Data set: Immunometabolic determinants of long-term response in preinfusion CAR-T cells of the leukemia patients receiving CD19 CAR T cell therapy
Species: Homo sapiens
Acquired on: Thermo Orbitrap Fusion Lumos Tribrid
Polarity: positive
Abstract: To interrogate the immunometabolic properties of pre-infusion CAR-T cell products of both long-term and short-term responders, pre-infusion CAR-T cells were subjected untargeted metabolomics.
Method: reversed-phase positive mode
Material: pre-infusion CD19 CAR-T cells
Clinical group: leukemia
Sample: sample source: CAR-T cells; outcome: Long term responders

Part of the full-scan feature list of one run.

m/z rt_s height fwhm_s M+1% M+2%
1149.324 704 1.7e5 12 - -
192.088 704 1.6e5 10 - -
856.406 705 2.1e5 25 - -
1146.326 706 2.4e5 12 100 -
863.771 706 2.1e5 14 - -
908.830 706 1.7e5 18 - -
527.403 706 7.6e5 4 67 -
778.231 706 3.0e5 21 - -
927.268 706 2.7e5 13 52 -
1072.307 706 2.5e5 15 - -
1103.946 706 1.7e5 12 - -
907.774 706 1.6e5 20 - -
929.426 706 1.6e5 28 77 -
928.425 706 1.5e5 23 - -
128.118 707 1.1e6 2 - -
167.129 707 5.6e5 3 - -
505.892 707 3.4e5 4 - -
155.129 707 3.4e5 3 - -
194.140 707 2.8e5 3 - -
941.720 707 1.8e5 11 - -
906.770 708 1.5e5 19 - -
505.390 708 6.8e5 3 - -
277.922 708 2.1e5 10 - -
866.788 709 1.4e6 14 - -
338.342 709 6.0e5 18 - -
566.570 709 4.6e5 10 - -
483.377 709 3.5e5 4 80 -
918.811 709 2.5e5 15 65 -
202.089 709 2.0e5 7 - -
928.772 709 1.8e5 6 - -
179.107 709 1.7e5 8 - -
192.944 709 1.6e5 12 - -
893.799 710 3.7e5 12 - -
948.719 710 2.6e5 4 - -
864.769 710 2.5e5 14 - -
934.807 710 2.5e5 14 - -
124.092 710 1.7e5 6 - -
942.220 710 1.8e5 11 - -
343.132 711 4.6e5 8 - -
963.731 711 1.8e5 10 100 -
539.542 711 1.8e5 5 - -
616.479 711 1.8e5 8 - -
142.159 711 1.5e5 12 - -
686.202 711 1.5e5 20 - -
882.809 712 1.5e6 15 50 13
970.864 712 6.6e5 13 - -
1058.917 712 3.7e5 9 58 -
619.529 712 3.6e5 9 - -
1015.894 712 2.7e5 17 - -
1102.943 712 2.7e5 9 - -
867.545 712 2.6e5 12 - -
873.759 712 2.5e5 10 - -
547.509 712 2.4e5 14 - -
119.081 712 2.3e5 6 - -
871.737 712 2.0e5 12 - -
889.530 712 1.9e5 10 - -
862.787 712 1.9e5 10 - -
601.520 712 1.2e6 10 43 -
890.780 712 5.6e5 12 57 -
699.596 712 5.0e5 11 71 -
857.760 712 3.7e5 8 86 -
591.499 712 2.9e5 11 - -
529.498 712 2.6e5 13 - -
846.755 712 2.4e5 9 - -
847.771 712 2.3e5 12 - -
265.253 712 2.2e5 15 - -
1008.259 712 1.9e5 4 - -
282.279 712 1.8e5 11 - -
632.634 712 1.8e5 11 - -
593.514 712 1.8e5 12 - -
575.504 713 1.3e6 10 52 -
565.567 713 1.0e6 12 - -
178.283 713 1.0e6 5 - -
822.755 713 8.4e5 10 62 -
892.795 713 6.6e5 10 - -
551.504 713 6.6e5 9 43 -
867.791 713 5.6e5 12 - -
898.786 713 5.5e5 10 75 -
904.693 713 5.1e5 3 53 -
872.770 713 4.5e5 7 - -
549.488 713 4.4e5 9 36 -
910.806 713 4.1e5 11 52 -
908.788 713 3.8e5 12 64 -
617.514 713 3.6e5 13 - -
753.563 713 3.5e5 10 - -
707.542 713 3.4e5 12 - -
820.739 713 3.3e5 8 53 -
881.756 713 3.1e5 10 50 -
736.542 713 2.7e5 7 - -
929.778 713 2.4e5 10 - -
1149.071 713 2.0e5 13 77 -
920.826 713 2.0e5 8 - -
773.624 713 1.9e5 12 - -
883.772 713 1.9e5 10 - -
855.741 713 1.7e5 20 - -
593.598 713 1.7e5 8 - -
523.472 713 1.7e5 7 - -
816.551 713 1.7e5 6 - -
107.967 713 8.1e5 13 - -
1014.890 713 5.3e5 12 - -
